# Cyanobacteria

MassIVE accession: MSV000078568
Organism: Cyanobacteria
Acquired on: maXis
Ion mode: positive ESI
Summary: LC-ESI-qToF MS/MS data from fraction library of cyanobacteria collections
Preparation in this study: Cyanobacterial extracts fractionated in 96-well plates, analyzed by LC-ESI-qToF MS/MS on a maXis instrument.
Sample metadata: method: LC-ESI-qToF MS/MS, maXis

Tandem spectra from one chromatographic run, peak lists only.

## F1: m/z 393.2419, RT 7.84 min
115.051 (7); 135.055 (7); 143.096 (7); 146.140 (7); 151.112 (8); 157.113 (7); 158.075 (6); 175.149 (8); 177.114 (9); 189.163 (7); 190.112 (7); 265.152 (10); 281.193 (14); 282.911 (6); 293.068 (8); 297.160 (9); 312.934 (7); 321.195 (7); 332.169 (6); 345.231 (6); 391.222 (7); 393.240 (100)

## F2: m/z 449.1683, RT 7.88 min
99.041 (6); 130.078 (8); 183.036 (7); 205.054 (9); 243.071 (6); 249.044 (6); 251.907 (7); 253.160 (7); 259.751 (6); 271.164 (7); 278.078 (7); 293.109 (6); 297.034 (7); 299.078 (7); 309.106 (7); 317.142 (6); 335.954 (6); 338.135 (6); 368.140 (6); 369.156 (7); 369.239 (100); 370.245 (21); 371.242 (6); 387.294 (7); 401.256 (6); 406.993 (7); 443.992 (7); 449.163 (26)

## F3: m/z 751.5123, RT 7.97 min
152.095 (4); 171.114 (4); 178.097 (29); 181.084 (4); 191.955 (4); 195.094 (8); 207.095 (8); 208.104 (4); 216.141 (6); 219.099 (23); 235.132 (4); 258.160 (6); 259.132 (21); 260.134 (6); 263.124 (4); 264.178 (4); 275.123 (4); 299.159 (14); 357.657 (4); 369.237 (20); 370.250 (11); 371.244 (6); 376.142 (4); 385.220 (9); 387.250 (100); 388.255 (19); 389.260 (5); 634.873 (4)

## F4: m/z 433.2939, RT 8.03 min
130.037 (4); 133.060 (5); 158.968 (10); 177.115 (5); 184.033 (5); 185.020 (5); 219.075 (6); 224.956 (4); 226.948 (10); 229.043 (5); 265.132 (5); 268.165 (5); 274.093 (6); 275.159 (8); 317.199 (4); 335.181 (5); 341.853 (6); 347.208 (7); 347.236 (6); 348.221 (10); 385.236 (6); 387.274 (5); 390.859 (4); 415.228 (4); 415.285 (25); 431.218 (5); 431.278 (7); 433.291 (100)

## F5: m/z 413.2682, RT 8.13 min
121.026 (6); 166.094 (5); 185.136 (5); 195.099 (19); 205.120 (6); 206.130 (9); 220.146 (6); 223.135 (6); 235.131 (8); 245.152 (24); 246.159 (10); 247.128 (11); 253.158 (11); 254.160 (5); 286.191 (33); 287.190 (10); 303.193 (8); 315.195 (13); 316.200 (9); 327.193 (33); 328.195 (25); 367.225 (9); 395.256 (31); 395.303 (5); 396.265 (9); 397.270 (7); 411.254 (8); 413.269 (100)

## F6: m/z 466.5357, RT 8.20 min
135.053 (7); 149.093 (8); 177.130 (7); 194.942 (8); 206.099 (7); 231.105 (8); 242.282 (8); 243.285 (7); 259.918 (7); 275.211 (9); 285.875 (6); 320.154 (7); 329.198 (7); 334.085 (7); 334.288 (7); 346.953 (8); 347.258 (7); 351.029 (7); 359.273 (9); 371.262 (7); 385.228 (7); 386.068 (7); 387.252 (11); 447.854 (7); 448.832 (7); 456.930 (7); 464.241 (10); 466.533 (100)

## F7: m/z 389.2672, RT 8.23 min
149.023 (7); 178.096 (15); 179.069 (32); 215.140 (9); 219.099 (34); 219.134 (15); 221.106 (9); 223.126 (15); 243.733 (8); 258.158 (14); 259.133 (13); 259.165 (13); 260.174 (68); 261.179 (12); 277.179 (12); 290.186 (8); 292.161 (10); 299.166 (9); 300.167 (10); 301.178 (100); 302.182 (15); 303.237 (7); 329.260 (9); 371.255 (29); 372.257 (15); 381.294 (7); 387.249 (31); 389.265 (61)

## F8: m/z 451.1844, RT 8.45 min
81.013 (5); 157.084 (5); 167.143 (4); 208.762 (4); 245.979 (4); 246.944 (4); 246.972 (4); 247.138 (6); 261.879 (5); 288.216 (5); 301.147 (4); 307.864 (4); 333.111 (4); 337.854 (5); 350.269 (6); 356.232 (4); 359.236 (4); 369.233 (5); 371.255 (100); 372.258 (32); 373.264 (4); 400.874 (5); 403.224 (4); 414.468 (6); 418.880 (5); 437.345 (5); 448.273 (4); 451.183 (12)

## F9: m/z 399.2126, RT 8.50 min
109.105 (3); 178.107 (3); 178.971 (3); 185.159 (3); 197.133 (3); 219.095 (2); 241.198 (3); 258.083 (3); 261.181 (2); 265.869 (3); 274.113 (2); 285.082 (3); 294.675 (3); 299.195 (2); 300.861 (3); 312.893 (3); 314.705 (3); 330.244 (3); 334.919 (2); 340.071 (3); 354.874 (3); 356.950 (2); 362.408 (3); 373.830 (3); 396.264 (6); 396.384 (3); 397.270 (5); 399.211 (100)

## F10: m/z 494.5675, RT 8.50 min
109.024 (7); 133.087 (7); 168.133 (7); 226.949 (6); 280.820 (6); 288.919 (7); 294.938 (5); 331.384 (7); 337.189 (7); 347.255 (7); 350.892 (8); 360.112 (8); 407.275 (7); 416.911 (8); 429.176 (6); 432.220 (6); 434.209 (6); 447.287 (7); 448.837 (6); 449.228 (7); 451.959 (7); 460.346 (6); 480.247 (8); 494.565 (100)

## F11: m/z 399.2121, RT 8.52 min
108.081 (6); 109.097 (4); 112.044 (7); 156.143 (5); 212.077 (6); 217.147 (4); 265.201 (5); 273.182 (6); 281.899 (4); 283.254 (5); 292.898 (4); 306.072 (5); 306.170 (6); 312.977 (5); 327.191 (4); 330.956 (5); 334.654 (4); 338.023 (5); 341.218 (4); 345.429 (4); 346.166 (6); 357.078 (6); 361.999 (4); 375.167 (5); 375.664 (4); 397.270 (24); 397.391 (5); 399.210 (100)

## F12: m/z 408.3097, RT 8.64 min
108.047 (10); 137.080 (9); 138.082 (8); 150.093 (11); 164.105 (23); 165.113 (12); 178.118 (9); 179.118 (9); 199.782 (9); 221.174 (100); 222.180 (14); 236.162 (14); 238.910 (9); 239.184 (8); 248.165 (29); 249.179 (15); 250.178 (96); 251.177 (18); 266.172 (41); 267.176 (11); 281.077 (9); 290.712 (10); 328.189 (10); 351.274 (9); 360.883 (12); 362.307 (10); 364.294 (9); 406.293 (28)

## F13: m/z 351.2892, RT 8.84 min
111.121 (6); 123.041 (6); 123.114 (5); 135.078 (6); 139.148 (5); 142.822 (6); 149.096 (5); 151.073 (6); 197.110 (7); 209.130 (6); 210.953 (5); 222.167 (6); 257.239 (5); 271.139 (5); 293.285 (10); 302.257 (14); 303.267 (46); 304.274 (7); 308.112 (5); 308.231 (6); 309.256 (5); 311.113 (5); 313.207 (7); 321.262 (7); 333.281 (12); 334.327 (6); 349.262 (6); 351.287 (100)

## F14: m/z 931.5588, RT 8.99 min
109.103 (9); 136.084 (10); 139.110 (10); 145.103 (10); 175.069 (9); 229.119 (13); 247.107 (10); 261.111 (9); 269.127 (9); 270.984 (9); 313.896 (9); 317.075 (9); 339.190 (9); 362.192 (8); 385.283 (9); 395.179 (8); 431.248 (11); 523.287 (11); 527.358 (8); 594.324 (8); 631.372 (12); 650.306 (9); 658.401 (8); 684.757 (9); 788.876 (9); 828.247 (9); 913.548 (9); 931.554 (100)

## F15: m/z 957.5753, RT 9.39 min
155.087 (8); 203.130 (7); 226.956 (9); 231.281 (7); 240.155 (7); 245.115 (7); 260.143 (7); 284.810 (7); 325.197 (7); 363.196 (11); 366.175 (7); 377.215 (11); 399.469 (7); 421.204 (10); 422.202 (8); 422.294 (7); 450.235 (7); 455.236 (9); 489.263 (10); 497.298 (7); 558.340 (7); 567.748 (8); 583.405 (8); 678.829 (7); 710.156 (7); 861.150 (9); 955.542 (8); 957.570 (100)

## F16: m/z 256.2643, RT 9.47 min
45.956 (4); 71.910 (3); 95.082 (3); 97.103 (3); 98.090 (3); 105.072 (3); 122.056 (3); 138.093 (5); 153.093 (3); 159.023 (4); 163.110 (3); 185.088 (4); 188.978 (3); 190.175 (3); 191.107 (3); 193.104 (3); 207.169 (3); 215.887 (3); 215.926 (3); 217.121 (3); 220.022 (3); 231.068 (3); 232.026 (3); 240.277 (2); 241.164 (3); 254.085 (5); 256.263 (100)

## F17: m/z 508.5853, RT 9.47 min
165.124 (8); 173.075 (6); 184.889 (8); 187.067 (6); 193.157 (6); 220.929 (9); 227.954 (7); 233.046 (6); 233.149 (7); 257.297 (7); 258.099 (8); 270.311 (8); 304.899 (7); 342.232 (7); 371.163 (6); 378.787 (7); 407.962 (8); 415.510 (6); 433.052 (9); 451.806 (6); 456.689 (7); 478.342 (8); 485.798 (6); 505.332 (6); 506.345 (10); 506.565 (6); 506.652 (7); 508.580 (100)

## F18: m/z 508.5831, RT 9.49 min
103.052 (6); 157.101 (7); 158.978 (8); 191.115 (9); 217.746 (8); 228.098 (8); 243.177 (7); 256.306 (9); 257.054 (6); 262.908 (6); 279.285 (6); 299.319 (7); 308.885 (7); 315.252 (8); 316.090 (8); 395.203 (9); 397.152 (7); 403.260 (8); 414.772 (6); 444.206 (10); 479.802 (8); 508.579 (100)

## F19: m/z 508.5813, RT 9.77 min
111.081 (4); 147.114 (5); 158.965 (4); 172.120 (6); 175.139 (5); 226.952 (5); 254.130 (4); 254.295 (6); 270.318 (3); 284.326 (5); 306.891 (6); 374.888 (5); 431.046 (4); 446.336 (5); 467.212 (4); 470.945 (5); 481.810 (5); 483.834 (5); 484.023 (5); 499.363 (5); 504.987 (4); 505.408 (5); 506.549 (4); 508.579 (100)

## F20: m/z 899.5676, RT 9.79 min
177.089 (6); 193.082 (5); 226.950 (10); 231.130 (8); 285.140 (5); 295.130 (11); 296.133 (10); 329.168 (7); 329.259 (5); 353.171 (5); 360.789 (5); 363.193 (12); 364.196 (5); 395.172 (5); 397.240 (5); 413.234 (5); 430.912 (9); 463.240 (7); 479.313 (6); 513.312 (6); 531.303 (6); 532.307 (9); 731.784 (6); 803.598 (5); 805.800 (5); 876.109 (5); 885.039 (5); 899.563 (100)

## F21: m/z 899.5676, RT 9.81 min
145.147 (3); 229.115 (4); 260.180 (3); 262.156 (4); 285.198 (3); 295.132 (11); 296.139 (5); 308.141 (3); 315.194 (5); 337.177 (3); 362.926 (5); 363.193 (5); 429.265 (5); 431.257 (7); 432.262 (5); 445.234 (5); 463.251 (4); 465.289 (3); 466.232 (4); 509.808 (4); 533.358 (3); 599.367 (6); 600.401 (4); 764.844 (4); 851.503 (3); 897.240 (3); 897.559 (7); 899.567 (100)

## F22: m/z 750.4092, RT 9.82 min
143.089 (7); 191.104 (7); 226.950 (17); 245.152 (9); 293.140 (7); 293.202 (7); 327.234 (7); 334.155 (7); 341.199 (7); 381.108 (10); 414.256 (7); 424.457 (9); 449.133 (7); 478.979 (7); 490.773 (8); 609.379 (7); 617.443 (7); 629.959 (7); 693.332 (9); 694.354 (9); 695.273 (7); 695.340 (12); 709.376 (100); 710.381 (66); 711.379 (46); 712.390 (17); 713.389 (7); 714.358 (7)

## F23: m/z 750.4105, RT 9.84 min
131.084 (7); 204.115 (12); 217.042 (9); 219.140 (9); 226.956 (10); 243.128 (8); 247.079 (7); 311.201 (8); 314.892 (8); 341.221 (10); 342.166 (7); 343.194 (8); 393.247 (8); 434.047 (8); 435.329 (9); 524.225 (7); 539.839 (8); 562.481 (8); 618.491 (8); 709.291 (7); 709.378 (100); 710.382 (48); 711.381 (50); 712.388 (58); 713.387 (10); 714.399 (9); 730.502 (7); 746.873 (11)

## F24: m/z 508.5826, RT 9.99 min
89.069 (2); 123.079 (2); 171.117 (2); 181.014 (2); 190.164 (2); 199.153 (2); 214.224 (2); 216.924 (2); 226.955 (4); 275.149 (2); 284.317 (2); 285.355 (2); 302.005 (2); 306.890 (4); 325.839 (2); 330.823 (2); 338.176 (2); 379.206 (2); 392.802 (2); 410.488 (2); 413.271 (2); 438.108 (2); 459.377 (2); 471.784 (2); 505.330 (2); 506.339 (2); 506.562 (5); 508.580 (100)

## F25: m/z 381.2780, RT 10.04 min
107.973 (9); 147.941 (7); 168.993 (10); 222.984 (5); 225.135 (6); 242.891 (7); 243.941 (5); 286.313 (6); 298.888 (7); 308.933 (7); 313.205 (6); 314.203 (5); 334.853 (6); 361.298 (6); 379.196 (5); 379.255 (7); 379.290 (7); 381.274 (100)

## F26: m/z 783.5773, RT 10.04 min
301.139 (4); 393.296 (100); 394.300 (23); 395.302 (4); 413.264 (44); 414.268 (11)

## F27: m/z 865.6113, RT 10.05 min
159.108 (5); 173.080 (4); 199.110 (5); 224.162 (5); 226.952 (6); 233.194 (4); 317.248 (5); 389.462 (4); 393.296 (58); 394.296 (23); 395.299 (6); 413.270 (10); 443.983 (4); 479.210 (4); 480.311 (4); 480.538 (7); 481.341 (5); 494.563 (9); 495.095 (5); 495.298 (100); 496.302 (58); 497.300 (7); 498.307 (4); 505.237 (4); 627.147 (4); 684.521 (4); 863.560 (4); 865.619 (18)

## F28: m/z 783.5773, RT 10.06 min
171.004 (2); 301.139 (5); 302.140 (2); 393.296 (100); 394.300 (19); 395.300 (5); 413.266 (48); 414.266 (11); 415.283 (4)

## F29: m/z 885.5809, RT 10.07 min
122.867 (5); 150.067 (4); 159.083 (4); 161.057 (5); 226.199 (4); 229.121 (7); 237.144 (5); 245.156 (5); 271.165 (7); 295.188 (4); 301.139 (6); 334.242 (5); 362.927 (7); 394.288 (5); 413.265 (32); 414.270 (11); 431.260 (5); 494.567 (100); 495.298 (75); 495.567 (21); 496.304 (37); 496.568 (8); 497.305 (9); 503.276 (5); 612.767 (5); 716.811 (5); 883.569 (24); 885.580 (16)

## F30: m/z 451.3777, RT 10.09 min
76.884 (3); 95.047 (3); 111.119 (3); 122.057 (3); 166.082 (3); 167.973 (3); 189.095 (3); 221.116 (3); 226.949 (3); 235.911 (3); 235.954 (3); 239.212 (2); 259.017 (3); 265.859 (3); 269.323 (2); 296.085 (3); 355.263 (3); 375.290 (3); 381.277 (3); 382.304 (3); 382.838 (2); 393.828 (3); 413.267 (100); 414.271 (19); 414.351 (2); 415.255 (3); 441.806 (2); 451.375 (95)

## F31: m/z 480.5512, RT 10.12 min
134.070 (4); 135.097 (4); 185.134 (4); 193.932 (4); 195.117 (4); 199.006 (4); 216.930 (5); 228.264 (3); 238.111 (4); 270.956 (4); 279.191 (4); 301.209 (3); 324.324 (4); 341.221 (3); 376.802 (4); 380.299 (4); 382.199 (4); 390.119 (5); 400.288 (3); 410.402 (4); 413.272 (12); 414.265 (7); 424.397 (5); 431.293 (3); 474.728 (4); 477.320 (4); 478.298 (4); 480.551 (100)

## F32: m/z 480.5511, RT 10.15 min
169.012 (5); 174.027 (6); 193.168 (5); 203.107 (5); 225.028 (5); 243.938 (5); 253.224 (6); 256.155 (6); 256.296 (7); 268.889 (8); 281.244 (5); 299.909 (7); 303.275 (5); 343.062 (8); 346.791 (5); 391.217 (6); 395.995 (5); 399.278 (6); 404.332 (6); 413.261 (11); 413.970 (5); 417.220 (6); 433.193 (5); 435.379 (6); 441.288 (6); 460.239 (5); 475.947 (6); 480.549 (100)

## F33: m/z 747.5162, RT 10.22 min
230.924 (2); 388.853 (3); 413.265 (2); 654.332 (2); 693.346 (4); 695.340 (2); 709.381 (100); 710.383 (57); 711.383 (34); 712.386 (2); 744.814 (2); 747.527 (3)

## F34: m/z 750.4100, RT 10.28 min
694.348 (3); 709.379 (100); 710.381 (39); 711.379 (44); 712.381 (20); 713.377 (4); 747.507 (2); 750.402 (3)

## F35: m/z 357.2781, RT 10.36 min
79.958 (5); 109.105 (5); 111.934 (5); 116.110 (4); 128.065 (6); 135.039 (4); 171.121 (4); 205.060 (5); 222.984 (5); 226.229 (5); 247.097 (4); 257.060 (4); 260.907 (5); 261.113 (6); 262.069 (4); 288.917 (3); 294.111 (4); 316.196 (5); 355.246 (10); 355.287 (6); 357.274 (100)

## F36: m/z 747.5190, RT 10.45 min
226.947 (3); 693.351 (9); 694.358 (2); 695.352 (2); 709.380 (100); 710.384 (44); 711.381 (27); 712.380 (3); 747.518 (2)

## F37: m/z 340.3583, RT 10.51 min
90.084 (7); 116.104 (6); 183.028 (6); 194.013 (8); 197.183 (7); 235.245 (6); 246.157 (7); 247.940 (7); 294.953 (7); 301.224 (9); 322.346 (7); 338.228 (7); 338.338 (11); 340.358 (100)

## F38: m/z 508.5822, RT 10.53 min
107.965 (2); 226.949 (3); 239.258 (2); 239.742 (2); 240.275 (2); 256.255 (2); 269.313 (2); 271.315 (2); 285.328 (1); 306.891 (3); 307.910 (2); 333.737 (2); 349.209 (2); 371.164 (2); 402.850 (2); 440.854 (2); 441.298 (2); 450.511 (3); 460.859 (2); 471.780 (2); 474.417 (2); 492.553 (2); 504.828 (2); 505.347 (2); 506.314 (2); 506.517 (2); 506.562 (2); 508.581 (100)

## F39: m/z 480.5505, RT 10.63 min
158.960 (3); 242.274 (4); 250.085 (4); 256.302 (4); 257.306 (3); 280.893 (3); 340.159 (4); 346.232 (3); 350.806 (7); 353.798 (4); 436.351 (4); 441.296 (11); 441.488 (3); 442.303 (6); 449.073 (3); 478.547 (3); 480.547 (100)

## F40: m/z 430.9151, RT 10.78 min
158.961 (10); 167.040 (6); 167.071 (8); 182.904 (5); 184.890 (10); 185.899 (5); 198.995 (6); 203.042 (5); 211.144 (5); 226.158 (6); 226.952 (100); 320.858 (11); 340.361 (8); 363.329 (6); 363.925 (6); 400.185 (6); 428.337 (5); 428.422 (6); 429.225 (5); 429.313 (6); 429.333 (9)

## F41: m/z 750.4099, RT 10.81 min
693.348 (3); 709.379 (100); 710.381 (47); 711.379 (63); 712.380 (22); 713.386 (5); 714.394 (3); 746.859 (2); 750.413 (2)

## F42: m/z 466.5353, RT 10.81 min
102.097 (4); 113.899 (5); 158.964 (11); 187.074 (7); 199.071 (5); 209.064 (6); 210.096 (5); 211.081 (4); 213.089 (4); 223.109 (5); 226.104 (5); 226.941 (4); 226.962 (6); 240.889 (5); 241.122 (8); 242.283 (5); 265.197 (6); 282.825 (5); 333.231 (4); 334.351 (5); 400.806 (6); 437.395 (5); 449.338 (5); 449.432 (5); 463.228 (6); 464.355 (4); 464.883 (5); 466.534 (100)

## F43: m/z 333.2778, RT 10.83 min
200.872 (6); 202.854 (6); 228.209 (7); 250.862 (7); 270.886 (6); 283.276 (6); 291.162 (8); 303.188 (6); 309.052 (8); 331.177 (6); 331.214 (9); 333.276 (100)

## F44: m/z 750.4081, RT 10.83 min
226.950 (3); 449.154 (2); 693.345 (8); 694.339 (4); 695.342 (2); 696.352 (3); 709.376 (100); 710.382 (38); 711.380 (29); 712.381 (19); 713.377 (3); 747.501 (2); 750.409 (2)

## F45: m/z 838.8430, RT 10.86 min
158.964 (12); 174.952 (9); 211.847 (8); 226.952 (100); 229.954 (7); 294.938 (9); 307.127 (8); 362.930 (18); 363.921 (10); 366.885 (8); 379.852 (9); 407.339 (9); 430.919 (24); 437.894 (10); 483.768 (8); 560.617 (10); 566.895 (17); 579.386 (8); 634.872 (12); 635.916 (8); 679.439 (8); 702.868 (16); 750.191 (8); 791.337 (8); 793.320 (9); 822.596 (8); 836.575 (10); 836.814 (8)

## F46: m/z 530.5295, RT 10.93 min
158.964 (15); 159.113 (8); 160.969 (7); 184.882 (7); 226.951 (42); 227.957 (9); 271.179 (8); 293.222 (8); 302.866 (12); 325.810 (9); 346.228 (9); 362.915 (12); 373.383 (9); 399.429 (7); 399.950 (8); 418.095 (8); 421.341 (10); 430.918 (8); 445.731 (8); 464.720 (9); 466.215 (8); 521.604 (8); 528.513 (8); 528.549 (13); 528.921 (7); 530.527 (100)

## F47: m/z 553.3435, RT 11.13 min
117.918 (5); 203.141 (6); 214.125 (6); 254.291 (5); 260.194 (6); 268.295 (6); 284.289 (5); 325.217 (6); 340.355 (25); 380.333 (6); 417.138 (5); 421.344 (6); 441.219 (24); 442.219 (7); 464.496 (6); 488.793 (6); 492.024 (6); 496.746 (7); 497.276 (100); 497.518 (6); 498.280 (43); 502.284 (6); 508.544 (17); 509.545 (6); 512.285 (6); 513.317 (5); 550.590 (15); 550.631 (19)

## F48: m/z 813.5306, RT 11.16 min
135.081 (12); 200.954 (9); 226.952 (44); 275.076 (10); 277.190 (11); 337.221 (9); 339.158 (9); 340.154 (10); 341.151 (9); 362.950 (11); 363.173 (9); 383.181 (17); 387.761 (9); 410.199 (16); 419.235 (13); 430.914 (10); 443.829 (12); 451.326 (9); 477.267 (9); 608.773 (9); 609.797 (12); 618.392 (10); 701.821 (9); 728.841 (10); 810.541 (11); 811.665 (9); 811.732 (17); 813.529 (100)

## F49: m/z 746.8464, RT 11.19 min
147.124 (10); 158.962 (8); 226.951 (25); 259.127 (8); 267.195 (10); 270.318 (7); 277.999 (7); 294.944 (8); 295.736 (9); 307.907 (8); 322.253 (8); 447.903 (9); 464.721 (8); 474.382 (7); 498.878 (8); 499.885 (8); 504.474 (8); 514.854 (8); 524.823 (8); 540.901 (8); 676.451 (8); 706.602 (9); 709.381 (100); 710.383 (29); 711.375 (8); 743.510 (14); 744.820 (14); 746.844 (19)

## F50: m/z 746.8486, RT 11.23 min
123.044 (6); 146.119 (6); 158.963 (10); 179.099 (6); 183.133 (6); 223.851 (6); 226.954 (19); 237.120 (5); 243.936 (7); 287.164 (5); 306.111 (6); 310.220 (7); 403.174 (5); 494.564 (7); 495.575 (6); 542.781 (6); 588.648 (6); 589.474 (7); 680.168 (6); 693.349 (9); 694.355 (7); 709.383 (100); 710.384 (20); 711.381 (9); 743.461 (8); 743.537 (8); 744.832 (10); 746.848 (24)

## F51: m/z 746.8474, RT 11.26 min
184.891 (5); 226.952 (14); 232.921 (5); 243.960 (7); 404.909 (7); 430.918 (12); 442.866 (9); 464.502 (6); 472.898 (6); 494.554 (9); 524.827 (6); 540.880 (8); 572.224 (6); 607.517 (6); 631.983 (7); 642.812 (6); 661.736 (6); 693.359 (6); 694.364 (7); 703.800 (9); 709.375 (100); 710.372 (32); 711.378 (9); 712.539 (6); 743.502 (6); 743.660 (9); 744.830 (11); 746.844 (28)
